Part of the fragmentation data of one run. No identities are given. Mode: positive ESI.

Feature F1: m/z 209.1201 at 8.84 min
strong, > 25 % | 209.1203
weak, ≤ 25 % | 79.0525, 90.9051, 93.0688, 130.9999, 149.0124, 149.0578, 150.0447, 167.0240, 176.1301, 181.1057, 187.0346, 200.1174, 203.1797

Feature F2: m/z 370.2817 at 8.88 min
strong, > 25 % | 370.2796
weak, ≤ 25 % | 86.0944, 131.0007, 137.0943, 137.1319, 162.9501, 178.0225, 240.0346, 257.1615, 263.2309, 265.2775, 281.2292, 285.1403, 341.0930

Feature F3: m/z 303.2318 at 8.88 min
strong, > 25 % | 303.2283
weak, ≤ 25 % | 117.0357, 133.1038, 134.0674, 179.1427, 191.1417, 205.1208, 207.1424, 233.1489, 277.9129, 283.1567, 285.2155, 291.6877, 301.2919

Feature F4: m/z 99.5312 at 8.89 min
strong, > 25 % | 88.0056, 96.0092, 97.0076
weak, ≤ 25 % | 88.0228

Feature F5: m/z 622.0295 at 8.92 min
strong, > 25 % | 622.0287
weak, ≤ 25 % | 113.0940, 147.9563, 322.2772, 324.2605, 329.9695, 362.7750, 415.9752, 475.1639, 478.3234, 540.0094, 563.6660, 583.8720, 619.4464

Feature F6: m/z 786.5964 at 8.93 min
strong, > 25 % | 184.0734
weak, ≤ 25 % | 125.0013, 185.0766, 605.5657, 784.5897, 786.5994

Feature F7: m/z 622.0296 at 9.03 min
strong, > 25 % | 622.0262
weak, ≤ 25 % | 124.9964, 135.1167, 274.9377, 290.9290, 339.3199, 362.2662, 390.2635, 455.9948, 463.0592, 501.5039, 539.9993, 558.0190, 619.3638

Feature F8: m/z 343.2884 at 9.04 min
strong, > 25 % | 184.0754, 264.2650
weak, ≤ 25 % | 125.0014, 128.0767, 146.9362, 165.0862, 229.9800, 256.2614, 265.0356, 265.2751, 300.2543, 311.8950, 323.1837, 343.2836

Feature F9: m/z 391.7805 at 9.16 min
strong, > 25 % | 264.2678, 371.2676, 371.7642, 380.2703, 380.7744
weak, ≤ 25 % | 104.1091, 198.9692, 248.1588, 258.0428, 321.9320, 362.0179, 362.2633, 381.2747, 389.2764

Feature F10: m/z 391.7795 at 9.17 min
strong, > 25 % | 371.2674, 371.7722, 380.2697, 380.7792
weak, ≤ 25 % | 226.2138, 264.2639, 331.0143, 331.1580, 331.2198, 339.0644, 362.2577, 362.2744, 372.2722, 381.2796

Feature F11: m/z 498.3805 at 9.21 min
strong, > 25 % | 371.2657, 380.2702, 380.7695
weak, ≤ 25 % | 162.9459, 180.9584, 198.9654, 265.1515, 362.2598, 362.7581, 367.7854, 371.3359, 371.7695, 389.2725, 389.7737

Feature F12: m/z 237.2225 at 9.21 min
strong, > 25 % | 237.2233
weak, ≤ 25 % | 121.1001, 151.0310, 164.0119, 175.9036, 196.9740, 198.1044, 210.9267, 213.0905, 215.1320, 227.0668, 231.0895

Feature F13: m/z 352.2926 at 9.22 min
strong, > 25 % | 184.0733, 264.2680
weak, ≤ 25 % | 90.0558, 124.9997, 189.0029, 265.2688, 311.1534, 329.1632, 329.1969, 330.1662, 331.1487, 331.2995, 343.2870, 343.7918

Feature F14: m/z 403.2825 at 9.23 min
strong, > 25 % | 403.2852
weak, ≤ 25 % | 184.0759, 263.9645, 293.1836, 311.1985, 329.1574, 329.2006, 336.9771, 361.1866, 380.9392, 389.2545, 389.7465, 390.2567, 401.2855

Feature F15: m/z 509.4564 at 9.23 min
strong, > 25 % | 184.0706, 237.2195, 238.2276, 255.2354, 389.7608, 473.4388
weak, ≤ 25 % | 125.0966, 135.1185, 137.1320, 153.1283, 167.1443, 371.2450, 389.2557, 491.3979

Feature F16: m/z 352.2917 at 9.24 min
strong, > 25 % | 184.0733, 264.2706, 343.2886
weak, ≤ 25 % | 125.0015, 167.0375, 217.0317, 239.0652, 253.0678, 256.2639, 265.2769, 327.1699, 329.1627, 343.7888, 344.2919

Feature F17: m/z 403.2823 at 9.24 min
strong, > 25 % | 184.0735, 403.2839
weak, ≤ 25 % | 107.0847, 115.0556, 151.1462, 194.1892, 207.0671, 311.2013, 345.2145, 371.2493, 375.1442, 389.2586, 389.7707, 401.2916

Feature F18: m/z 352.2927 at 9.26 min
strong, > 25 % | 184.0749, 264.2701, 329.1633, 343.2884
weak, ≤ 25 % | 125.0030, 151.1478, 265.2755, 311.1462, 311.1869, 329.2013, 330.1649, 331.1663, 331.3012, 343.7891

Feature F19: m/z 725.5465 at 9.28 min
strong, > 25 % | 184.0728, 264.2733, 292.1027, 361.2764, 364.2659, 371.2686, 542.4909, 543.4867, 666.4838, 667.4833
weak, ≤ 25 % | 171.1174, 542.4140, 583.5165, 723.5200

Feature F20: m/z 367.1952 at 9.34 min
strong, > 25 % | 367.1959
weak, ≤ 25 % | 117.0615, 119.0882, 121.0862, 123.0080, 185.1341, 209.0529, 249.0817, 329.2659, 330.2679, 331.2085, 336.9000, 341.1562, 365.2221

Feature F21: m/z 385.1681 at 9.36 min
strong, > 25 % | 140.9839, 142.9995, 166.9973, 168.9959, 189.0045, 211.0298, 275.0596, 383.1719, 385.1718
weak, ≤ 25 % | 176.9920, 189.0315, 190.9979, 193.0139, 219.0285

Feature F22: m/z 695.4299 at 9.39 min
strong, > 25 % | 367.1954, 368.1980
weak, ≤ 25 % | 184.0748, 362.7644, 364.7117, 371.2643, 385.2128, 535.3412, 535.3810, 535.8742, 691.4747, 692.5048, 693.4518, 693.5232

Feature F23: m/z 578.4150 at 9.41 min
strong, > 25 % | 184.0746, 578.4166
weak, ≤ 25 % | 86.0926, 104.1068, 105.1056, 125.0002, 139.0669, 185.0757, 264.2619, 337.2253, 338.2037, 395.3531, 396.3763, 560.4084

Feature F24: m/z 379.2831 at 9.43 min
strong, > 25 % | 379.2805
weak, ≤ 25 % | 121.0737, 147.0561, 195.1238, 272.2437, 289.1966, 289.2516, 304.6744, 304.8158, 343.1916, 344.1982, 358.2470, 359.2485, 361.2061

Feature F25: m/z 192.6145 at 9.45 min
strong, > 25 % | 181.1083, 190.1114
weak, ≤ 25 % | 81.0700, 100.9585, 131.0562, 135.0470, 138.0540, 150.0650, 151.0706, 151.8122, 155.0770, 157.0672, 182.1126, 189.0461

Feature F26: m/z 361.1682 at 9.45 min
strong, > 25 % | 155.0022, 174.9886, 182.9961, 183.0300, 195.0698, 203.0250, 211.0248, 223.0275, 225.0405, 359.1637, 361.1650
weak, ≤ 25 % | 151.0232, 177.0001, 229.0212

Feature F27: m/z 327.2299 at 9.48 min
strong, > 25 % | 327.2305
weak, ≤ 25 % | 98.9811, 117.0887, 119.0785, 131.0798, 141.1176, 184.0743, 215.1743, 233.8953, 263.9004, 265.8974, 279.9112, 317.2143, 325.2731

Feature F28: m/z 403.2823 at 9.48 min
strong, > 25 % | 403.2809
weak, ≤ 25 % | 184.0735, 185.0784, 335.2159, 337.2126, 343.2072, 361.1671, 361.1999, 363.1667, 381.4498, 389.7556, 401.1582, 401.2586, 401.3496

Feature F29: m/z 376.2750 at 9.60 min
strong, > 25 % | 95.0854, 139.1130, 237.0369, 244.1521, 247.2440, 283.2645, 321.2034, 335.1112, 335.1743, 337.1756, 339.1665, 339.2249, 357.3066, 374.7736

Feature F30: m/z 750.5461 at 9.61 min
strong, > 25 % | 184.0726, 361.2735, 750.5490
weak, ≤ 25 % | 81.0688, 185.0802, 203.1802, 275.8605, 292.3012, 387.2866, 390.2823, 577.5200, 609.5286, 747.5828, 748.5362

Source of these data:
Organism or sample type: Mus musculus
Acquired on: maXis
Study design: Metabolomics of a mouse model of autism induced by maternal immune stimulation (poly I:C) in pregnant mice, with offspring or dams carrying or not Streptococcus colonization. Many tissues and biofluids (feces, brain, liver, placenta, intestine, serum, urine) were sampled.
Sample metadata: material: fetal intestine; treatment: saline, Streptococcus
Data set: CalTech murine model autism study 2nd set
